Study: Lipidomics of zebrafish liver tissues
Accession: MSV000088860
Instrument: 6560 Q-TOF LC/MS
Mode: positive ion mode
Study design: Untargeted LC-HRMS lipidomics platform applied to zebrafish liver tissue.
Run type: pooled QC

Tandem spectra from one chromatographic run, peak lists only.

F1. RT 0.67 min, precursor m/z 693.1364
[452.8989, 100]
[492.9121, 49]
[572.9362, 72]
[611.8909, 22]

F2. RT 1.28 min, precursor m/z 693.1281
[177.1084, 100]
[442.8481, 54]
[534.8373, 9]
[632.8839, 30]

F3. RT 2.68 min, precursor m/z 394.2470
[82.0735, 10]
[143.0674, 17]
[175.1469, 25]
[359.2863, 100]

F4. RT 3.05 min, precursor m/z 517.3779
[86.0990, 10]
[89.0596, 12]
[239.1507, 16]
[309.1651, 6]
[384.2807, 11]
[499.3655, 17]
[509.8207, 4]
[517.3702, 100]

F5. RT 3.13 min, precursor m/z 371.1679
[97.0997, 10]
[111.1161, 13]
[175.1475, 12]
[268.2639, 100]

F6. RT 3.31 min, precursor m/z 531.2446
[104.1077, 64]
[133.0869, 12]
[411.3496, 3]
[435.3706, 5]
[472.2404, 7]
[531.2371, 100]

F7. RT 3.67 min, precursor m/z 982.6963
[98.9827, 11]
[496.3405, 100]
[497.3413, 25]
[497.6680, 4]
[502.7676, 4]

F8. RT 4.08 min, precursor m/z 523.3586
[104.1071, 100]
[184.0734, 88]
[506.3611, 31]

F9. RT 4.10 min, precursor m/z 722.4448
[255.1579, 16]
[283.2630, 10]
[373.1226, 9]
[373.2114, 100]
[663.3664, 4]
[664.4248, 11]

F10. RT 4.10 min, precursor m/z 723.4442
[226.1419, 13]
[373.2109, 100]
[374.2150, 11]
[723.4525, 12]

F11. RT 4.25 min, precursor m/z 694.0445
[101.0956, 34]
[115.0738, 16]
[173.1565, 15]
[231.1952, 100]
[307.2607, 38]
[309.2282, 30]
[367.2738, 45]
[405.3230, 20]
[422.3474, 36]
[425.3287, 24]
[685.0201, 35]
[692.4257, 32]

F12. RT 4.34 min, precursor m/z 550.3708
[104.1067, 100]
[453.3725, 37]
[469.2226, 30]
[475.2477, 12]

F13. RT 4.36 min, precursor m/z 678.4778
[71.0835, 18]
[124.9993, 27]
[184.0740, 100]
[185.0825, 14]
[215.0633, 6]
[259.1519, 5]
[325.2120, 17]
[333.0054, 11]
[338.1170, 7]
[375.2237, 17]
[376.2339, 12]
[422.1998, 17]
[532.2812, 11]

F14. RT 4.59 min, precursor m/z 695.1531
[695.1443, 100]
[695.3145, 13]
[695.4638, 32]

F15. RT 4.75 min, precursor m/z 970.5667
[911.4725, 7]
[938.5465, 4]
[970.5558, 100]

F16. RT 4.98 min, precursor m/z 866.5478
[107.0520, 9]
[149.1309, 15]
[159.1186, 7]
[269.2239, 8]
[291.2138, 16]
[311.2393, 5]
[385.2736, 100]
[385.7054, 4]
[554.7856, 8]
[695.5063, 11]
[866.5383, 10]

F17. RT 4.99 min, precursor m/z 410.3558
[237.2227, 100]
[239.1481, 83]
[329.0987, 33]
[381.3903, 50]

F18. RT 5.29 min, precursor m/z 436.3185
[89.0586, 85]
[355.2573, 100]
[376.2965, 71]
[419.3702, 97]
[436.3145, 18]

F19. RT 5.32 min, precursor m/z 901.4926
[200.1361, 9]
[257.2226, 12]
[339.2887, 6]
[398.0192, 5]
[623.4995, 7]
[624.5076, 100]
[625.5154, 6]

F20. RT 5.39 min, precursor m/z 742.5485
[133.0850, 29]
[306.2776, 64]
[307.2800, 14]
[308.2942, 100]
[330.2514, 9]
[332.2953, 14]
[505.0995, 11]
[514.8561, 4]

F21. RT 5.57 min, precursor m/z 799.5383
[184.0736, 63]
[185.0736, 22]
[305.2515, 5]
[314.3389, 7]
[595.4743, 9]
[617.4518, 100]
[673.5236, 8]
[741.4466, 34]

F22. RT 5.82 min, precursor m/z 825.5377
[146.9891, 5]
[179.9831, 6]
[194.0721, 19]
[251.1830, 3]
[641.5377, 9]
[643.4705, 77]
[767.4584, 100]
[767.8614, 4]
[825.5380, 6]

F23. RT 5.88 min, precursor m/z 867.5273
[86.0981, 13]
[162.9543, 16]
[184.0722, 10]
[685.4554, 35]
[809.4498, 100]

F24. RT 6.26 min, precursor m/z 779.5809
[86.0949, 12]
[117.0713, 6]
[121.1024, 12]
[146.9818, 62]
[163.1470, 8]
[167.0834, 6]
[184.0715, 29]
[310.2199, 8]
[441.2332, 6]
[465.2339, 8]
[478.3318, 5]
[575.5009, 18]
[597.4865, 69]
[638.5192, 36]
[718.5282, 5]
[720.4594, 6]
[721.4756, 100]

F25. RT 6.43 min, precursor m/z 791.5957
[60.0827, 13]
[147.1155, 6]
[184.0730, 21]
[341.3045, 13]
[651.5330, 100]
[761.5085, 3]
[774.5625, 13]

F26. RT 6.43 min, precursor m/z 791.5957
[95.0856, 5]
[184.0727, 17]
[464.3047, 5]
[651.5368, 100]
[774.5542, 5]
[782.5717, 5]
[783.5793, 7]
[791.5925, 8]

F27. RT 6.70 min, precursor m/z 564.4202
[85.1023, 13]
[111.1152, 4]
[192.9975, 17]
[194.0024, 7]
[252.2710, 4]
[265.2705, 3]
[308.2968, 10]
[361.1866, 100]
[362.1877, 12]
[546.5248, 5]
[547.3816, 13]

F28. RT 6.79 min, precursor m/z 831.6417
[124.9987, 18]
[184.0734, 100]
[185.0777, 4]
[479.3607, 4]
[589.4805, 7]
[773.5063, 4]
[810.6022, 22]
[813.6788, 9]

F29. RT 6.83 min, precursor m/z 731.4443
[73.0298, 27]
[89.0620, 18]
[275.1444, 13]
[315.2845, 15]
[329.2957, 24]
[363.1673, 18]
[379.1483, 100]
[419.2345, 55]
[420.2380, 14]
[435.2042, 23]
[435.2547, 12]
[455.2323, 24]
[545.2828, 25]
[675.4179, 13]
[676.4130, 14]

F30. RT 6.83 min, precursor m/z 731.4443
[87.0444, 85]
[121.0018, 23]
[379.1454, 51]
[419.2413, 100]
[435.2112, 33]
[475.2867, 51]
[545.2874, 39]
[546.2945, 16]
[675.4091, 67]

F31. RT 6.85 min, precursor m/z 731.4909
[86.0944, 18]
[184.0725, 77]
[253.0777, 22]
[313.2713, 38]
[325.1781, 38]
[339.2894, 32]
[363.1700, 24]
[379.1475, 100]
[380.1549, 8]
[385.2878, 28]
[419.2361, 45]
[459.2182, 24]
[475.2963, 13]
[545.2838, 27]

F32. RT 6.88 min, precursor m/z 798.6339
[162.9557, 4]
[184.0733, 100]
[185.0741, 6]
[379.2881, 6]
[407.3121, 12]
[466.3174, 10]
[563.0690, 6]
[657.5798, 8]
[740.4703, 3]
[780.6404, 7]

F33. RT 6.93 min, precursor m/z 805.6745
[161.0972, 21]
[170.1045, 54]
[184.0742, 100]
[186.0750, 38]
[577.5236, 15]
[665.5819, 29]
[770.6407, 19]
[805.6805, 44]

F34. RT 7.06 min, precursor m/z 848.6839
[184.0789, 37]
[284.2826, 57]
[310.2803, 33]
[337.2646, 70]
[551.4291, 100]
[577.4464, 16]
[591.5023, 10]
[670.1131, 19]
[685.6503, 17]
[686.6591, 35]
[814.6591, 36]
[830.6906, 65]

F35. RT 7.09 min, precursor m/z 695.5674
[100.1106, 19]
[385.2687, 9]
[669.1465, 25]
[695.5585, 100]

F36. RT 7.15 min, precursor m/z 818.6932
[83.0848, 3]
[86.0934, 6]
[105.1116, 8]
[184.0732, 100]
[186.0779, 14]
[187.0802, 15]
[818.7052, 4]

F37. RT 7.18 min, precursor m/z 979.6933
[62.0648, 9]
[76.0753, 11]
[191.1420, 15]
[207.0313, 23]
[221.0857, 36]
[281.0489, 35]
[295.1023, 16]
[341.0160, 50]
[355.0688, 34]
[429.0872, 100]
[503.1033, 67]
[622.4865, 11]
[691.4854, 9]
[828.5379, 19]
[837.6641, 16]
[963.2542, 8]
[967.3456, 49]
[967.4666, 14]

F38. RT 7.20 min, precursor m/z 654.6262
[60.0443, 7]
[239.2332, 15]
[299.2562, 64]
[300.2571, 21]
[311.2900, 9]
[327.2872, 38]
[339.2917, 20]
[341.3103, 18]
[342.3064, 10]
[356.3271, 12]
[367.3185, 34]
[395.3513, 38]
[619.5645, 100]
[620.5727, 35]
[636.5570, 5]

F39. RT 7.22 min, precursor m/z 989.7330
[258.1960, 27]
[352.1841, 25]
[367.2249, 17]
[644.5417, 4]
[647.6511, 15]
[686.5216, 15]
[908.7191, 16]
[989.7183, 100]

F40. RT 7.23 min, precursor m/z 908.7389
[95.0863, 50]
[199.1451, 51]
[219.2103, 43]
[221.0858, 49]
[296.1051, 41]
[332.2215, 57]
[357.0677, 34]
[459.2750, 32]
[573.4841, 46]
[574.4847, 36]
[577.5137, 53]
[589.4794, 38]
[590.4839, 42]
[609.5342, 74]
[611.4591, 100]
[699.6024, 66]
[851.6948, 59]
[873.7476, 66]

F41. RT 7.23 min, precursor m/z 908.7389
[99.0825, 35]
[161.1285, 30]
[309.2282, 21]
[405.3180, 16]
[547.4698, 34]
[549.4813, 30]
[561.4546, 16]
[564.4310, 29]
[565.0676, 20]
[565.5108, 16]
[573.4855, 23]
[575.5067, 15]
[634.8096, 19]
[635.1501, 14]
[652.1372, 16]
[873.7461, 26]
[874.7650, 15]
[891.7002, 100]

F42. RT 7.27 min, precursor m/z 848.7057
[148.0652, 40]
[161.1317, 80]
[184.0739, 14]
[208.0288, 29]
[210.0163, 12]
[221.0831, 31]
[223.0800, 100]
[281.0502, 14]
[297.1077, 16]
[535.4705, 31]
[561.4573, 17]
[563.4594, 19]
[563.5003, 23]
[577.4728, 37]
[597.4859, 9]

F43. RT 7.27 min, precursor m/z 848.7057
[163.1508, 5]
[208.0313, 18]
[221.0843, 15]
[223.0783, 21]
[535.4757, 31]
[831.6362, 19]
[832.7050, 7]
[848.6955, 100]

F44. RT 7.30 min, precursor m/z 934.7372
[236.1687, 100]
[605.5526, 65]
[620.5317, 95]
[852.6785, 74]
[876.7099, 44]
[899.7580, 83]
[917.7208, 61]

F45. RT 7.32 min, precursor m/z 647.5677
[85.1005, 11]
[135.0832, 5]
[147.1157, 8]
[215.1453, 6]
[235.0521, 9]
[292.1187, 7]
[441.2930, 19]
[647.5596, 100]

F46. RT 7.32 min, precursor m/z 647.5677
[192.9967, 8]
[227.1986, 6]
[339.2838, 6]
[361.1856, 14]
[647.5618, 100]

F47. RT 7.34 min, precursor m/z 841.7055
[184.0733, 100]
[231.1682, 17]
[265.2708, 38]
[319.2240, 24]
[522.4525, 25]
[574.4753, 16]
[585.4566, 26]
[644.6741, 32]
[661.6721, 14]
[695.3250, 11]
[823.7163, 21]

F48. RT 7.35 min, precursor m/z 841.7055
[383.3782, 25]
[661.6613, 69]
[824.6973, 100]

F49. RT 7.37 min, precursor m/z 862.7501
[174.1322, 22]
[203.1230, 27]
[277.2121, 26]
[415.0338, 37]
[523.4814, 38]
[543.4366, 49]
[549.4919, 44]
[551.5096, 41]
[563.4657, 48]
[569.4545, 46]
[575.5076, 39]
[577.5132, 39]
[589.4824, 90]
[590.4839, 38]
[591.4953, 100]
[617.5163, 73]
[845.6671, 40]
[845.7241, 40]

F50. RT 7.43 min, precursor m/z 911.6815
[83.0854, 64]
[575.5064, 55]
[577.5189, 15]
[613.4843, 21]
[895.7316, 100]

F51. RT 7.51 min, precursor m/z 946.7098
[284.2362, 100]
[339.2890, 97]
[629.5499, 74]
[669.4966, 34]
[673.5752, 66]
[805.6993, 48]

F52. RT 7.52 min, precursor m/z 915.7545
[91.0530, 31]
[159.1139, 34]
[163.1457, 48]
[239.2418, 22]
[253.1798, 38]
[267.2108, 38]
[285.2213, 22]
[552.5048, 18]
[569.4626, 31]
[571.4771, 40]
[596.4805, 27]
[597.4892, 100]
[603.5327, 72]
[617.4528, 22]
[617.5157, 38]
[619.5237, 57]
[898.7541, 19]
[899.7051, 58]

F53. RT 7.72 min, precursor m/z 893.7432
[81.0692, 34]
[173.1300, 60]
[201.1612, 18]
[267.2068, 17]
[285.2254, 35]
[293.2248, 10]
[313.2723, 43]
[337.2686, 7]
[549.4879, 53]
[571.4723, 11]
[573.4870, 23]
[575.5023, 100]
[595.4691, 19]
[623.5032, 33]
[877.7195, 13]

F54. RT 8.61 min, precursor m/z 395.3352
[73.0638, 15]
[89.0592, 9]
[133.0844, 22]
[152.0317, 10]
[221.1376, 5]
[239.1486, 100]
[285.1802, 25]
[298.2573, 19]
[379.3084, 22]

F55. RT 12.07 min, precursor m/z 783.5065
[88.0745, 6]
[94.0375, 7]
[121.0503, 100]
[241.1931, 4]
[551.3311, 6]
[607.3943, 41]
[608.3974, 36]
[663.4523, 23]

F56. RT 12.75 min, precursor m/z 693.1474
[304.0848, 100]
